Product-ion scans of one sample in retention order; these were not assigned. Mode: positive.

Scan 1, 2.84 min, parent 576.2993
masses = [314.1705, 217.1198, 235.1198, 331.1591, 226.1200, 428.2116, 266.1246, 363.1773, 120.0818, 350.1319, 155.0907, 245.1272, 229.1542, 267.1339, 111.0716, 110.0725, 106.0534, 217.0824, 218.1197, 429.2163, 203.1024, 207.1230, 315.1645, 166.0628, 198.1233, 121.0814, 248.1113, 345.1752, 173.1341, 392.1678, 126.0576, 374.1483, 249.0977, 500.2462, 376.1851, 358.1891]
heights = [999, 559, 402, 399, 281, 281, 252, 240, 223, 211, 209, 180, 168, 157, 156, 147, 142, 121, 116, 116, 115, 114, 114, 113, 111, 108, 101, 98, 94, 94, 93, 93, 91, 86, 85, 84]

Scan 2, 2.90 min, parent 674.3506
masses = [244.1293, 504.2500, 245.1361, 233.1344, 246.1332, 366.0904, 261.1270, 147.0754, 407.1844, 234.1286, 228.1406, 543.2250, 279.1292, 434.1317, 453.0848, 469.1389, 86.1081, 505.2388, 432.2451, 443.7817, 450.0771, 225.1210, 226.1153, 316.1471, 555.7318, 622.0300, 143.1186, 287.1017, 322.8842, 268.1662, 269.1697, 451.0222, 573.1730, 403.9543, 469.6902, 530.9476]
heights = [999, 163, 159, 126, 124, 117, 101, 98, 90, 89, 70, 68, 66, 65, 65, 64, 60, 59, 58, 58, 57, 56, 56, 56, 55, 55, 55, 55, 53, 52, 52, 52, 52, 51, 51, 50]

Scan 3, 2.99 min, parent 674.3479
masses = [244.1269, 504.2426, 147.0764, 245.1321, 233.1295, 505.2467, 268.1711, 227.1031, 407.1937, 332.2455, 299.0888, 162.0855, 405.1177, 627.1679, 327.0805, 403.2274, 575.2211, 468.0414, 358.1748, 420.0858, 595.6625, 444.7033, 232.7394, 588.2673, 585.2240, 199.1055, 413.1353, 547.2214, 143.1221, 248.8703, 366.9047, 602.0107, 76.9174, 130.0506, 291.9399, 610.8026]
heights = [999, 285, 269, 249, 190, 163, 136, 123, 123, 102, 98, 97, 97, 95, 94, 94, 94, 93, 91, 91, 91, 90, 86, 86, 84, 80, 80, 80, 79, 79, 79, 79, 77, 77, 77, 77]

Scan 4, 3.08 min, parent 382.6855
masses = [110.0720, 266.1236, 155.0924, 235.1186, 249.0985, 207.1241, 259.1361, 363.1755, 217.1185, 244.1623, 101.0716, 181.0956, 199.1067, 208.1077, 237.1246, 221.1018, 300.1436, 191.0829, 111.0742, 166.0616, 196.0616, 203.1143, 315.1518, 130.0873, 219.1098, 251.1410, 328.1408, 209.0900, 195.0756, 248.1168, 203.0920, 183.1492, 220.1214, 180.1128, 264.1353, 267.1270]
heights = [999, 479, 325, 195, 194, 174, 171, 144, 143, 134, 102, 96, 94, 92, 89, 80, 80, 77, 76, 74, 65, 65, 65, 65, 65, 65, 64, 63, 61, 61, 60, 57, 57, 54, 54, 53]

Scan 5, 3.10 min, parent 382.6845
masses = [110.0722, 266.1242, 155.0926, 363.1758, 207.1233, 235.1187, 244.1638, 249.0981, 259.1335, 166.0611, 315.1528, 101.0711, 221.1023, 199.1082, 84.0471, 217.1187, 111.0743, 237.1271, 300.1451, 208.1060, 252.1410, 267.1233, 167.0813, 328.1387, 238.1294, 318.1537, 219.1048, 195.0743, 302.1581, 138.0670, 183.1500, 346.1524, 182.0827, 181.0989, 205.1078, 156.0971]
heights = [999, 372, 315, 217, 180, 167, 152, 138, 127, 111, 98, 89, 89, 83, 82, 80, 80, 79, 70, 70, 67, 63, 61, 60, 59, 58, 57, 56, 55, 53, 51, 51, 49, 48, 48, 47]

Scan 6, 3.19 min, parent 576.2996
masses = [217.1190, 314.1696, 235.1184, 266.1247, 331.1580, 110.0721, 363.1764, 428.2132, 155.0925, 219.1327, 215.1397, 120.0815, 226.1171, 187.1435, 195.1136, 249.0959, 315.1577, 332.2188, 315.1697, 259.1335, 500.2353, 166.0617, 573.3063, 245.1296, 391.1728, 429.2215, 267.1271, 294.1181, 419.7167, 98.0611, 208.1059, 207.1266, 218.1258, 339.2012, 234.1114, 183.1488]
heights = [999, 842, 478, 423, 399, 337, 299, 265, 216, 206, 205, 188, 169, 151, 148, 147, 137, 135, 127, 125, 121, 119, 114, 110, 104, 104, 98, 92, 90, 89, 84, 82, 82, 82, 79, 76]

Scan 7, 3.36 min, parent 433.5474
masses = [110.0715, 221.1029, 217.1173, 285.1010, 413.1590, 310.1416, 278.1432, 233.1313, 101.0714, 266.1237, 363.1745, 169.1325, 388.1690, 349.1613, 314.1680, 208.1097, 324.1394, 294.1200, 298.1759, 276.1076, 235.1206, 199.1062, 207.1243, 204.0769, 304.1046, 183.1484, 193.1092, 209.0894, 187.1081, 391.1687, 332.1373, 374.1736, 130.0499, 182.0829, 257.1075, 165.0763]
heights = [999, 716, 671, 646, 608, 480, 443, 400, 387, 384, 380, 378, 360, 360, 313, 293, 282, 267, 264, 262, 261, 259, 255, 253, 253, 252, 243, 239, 232, 229, 228, 223, 215, 191, 191, 189]

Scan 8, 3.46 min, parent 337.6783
masses = [143.1180, 244.1270, 233.1270, 130.0497, 147.0765, 136.0757, 227.1020, 144.1226, 199.1071, 245.1278, 268.1623, 221.0976, 171.1138, 148.0793, 141.1021, 209.0957, 107.0490, 181.0971, 261.1235, 198.1248, 84.0836, 129.1035, 91.0694, 147.1208, 101.0711, 102.0688, 244.1667, 100.0770, 154.1028, 156.8516, 164.0751, 278.1137, 169.1267, 280.0033, 167.1018, 253.1221]
heights = [999, 804, 704, 619, 548, 527, 320, 221, 220, 217, 201, 175, 142, 138, 131, 131, 128, 123, 117, 111, 107, 107, 105, 100, 99, 99, 99, 97, 97, 96, 95, 92, 91, 91, 90, 90]

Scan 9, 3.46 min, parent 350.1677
masses = [251.1005, 350.1679, 301.1172, 136.0779, 285.0895, 233.0909, 121.0871, 140.0683, 143.1176, 140.0071, 243.0035, 269.1598, 281.0554, 252.1035, 309.9510, 211.1480, 172.1138, 205.0963, 260.0959, 302.1218, 110.0710, 211.0146, 172.0121, 253.8849, 120.0830, 201.1315, 92.0586, 323.0859, 216.1002, 84.0490, 86.0619, 292.1234, 88.0707, 169.0099, 188.9797, 225.0046]
heights = [999, 999, 284, 283, 253, 251, 219, 214, 205, 193, 191, 185, 175, 173, 151, 146, 140, 140, 140, 140, 136, 131, 130, 130, 128, 126, 125, 125, 123, 118, 118, 118, 116, 116, 116, 116]

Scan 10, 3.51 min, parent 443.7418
masses = [233.1251, 235.1189, 211.1445, 183.1473, 217.1164, 244.1282, 110.0722, 363.1770, 155.0807, 169.1336, 127.0872, 197.1277, 226.1514, 207.1215, 166.0615, 314.1708, 266.1240, 251.1374, 212.1026, 254.1428, 252.1426, 130.0474, 330.2007, 349.2000, 147.0766, 268.1714, 294.1190, 162.1031, 276.1050, 156.0796, 391.1711, 148.0780, 213.1212, 227.1461, 273.1624, 322.1696]
heights = [999, 813, 540, 475, 465, 451, 352, 352, 349, 309, 272, 236, 233, 224, 191, 187, 184, 175, 172, 161, 150, 149, 144, 132, 130, 129, 128, 123, 123, 119, 117, 114, 112, 112, 110, 110]

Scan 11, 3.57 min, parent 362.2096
masses = [185.1647, 86.0974, 120.0815, 201.1200, 150.0569, 110.0711, 249.1240, 197.0686, 129.1051, 133.0329, 193.0957, 169.0736, 195.1142, 155.1194, 271.1790, 144.0785, 183.1134, 203.1177, 263.1437, 170.0794, 197.1286, 84.0490, 267.1201, 160.0721, 104.0551, 221.1034, 100.0803, 130.0675, 213.1574, 107.0649, 341.2481, 198.1248, 72.0846, 211.1455, 158.0964, 300.1037]
heights = [999, 719, 466, 373, 352, 314, 192, 186, 179, 171, 170, 164, 150, 147, 142, 136, 136, 123, 123, 120, 116, 115, 115, 111, 106, 106, 105, 105, 104, 101, 98, 97, 95, 95, 93, 92]

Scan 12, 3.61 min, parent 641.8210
masses = [314.1702, 217.1180, 269.1056, 397.1627, 429.2060, 315.1721, 363.1749, 380.1690, 235.1170, 218.1208, 266.1237, 110.0714, 398.1643, 195.1107, 155.0914, 430.2073, 380.6712, 631.2784, 270.1093, 166.0615, 183.1502, 252.0787, 391.1702, 126.0570, 324.6531, 241.1119, 252.1449, 276.1055, 474.2081, 302.1466, 574.3138, 296.1593, 573.3109, 236.1232, 316.1775, 485.2373]
heights = [999, 753, 412, 301, 241, 177, 170, 161, 146, 124, 119, 117, 90, 86, 84, 80, 80, 76, 75, 75, 66, 62, 59, 57, 57, 55, 55, 55, 53, 50, 50, 49, 49, 46, 46, 44]

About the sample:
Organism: Staphylococcus aureus
Acquired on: maxis
Preparation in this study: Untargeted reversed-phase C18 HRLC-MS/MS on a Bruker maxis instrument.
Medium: CA-MHB
Study: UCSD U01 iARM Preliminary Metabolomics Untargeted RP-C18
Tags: UCSD U01
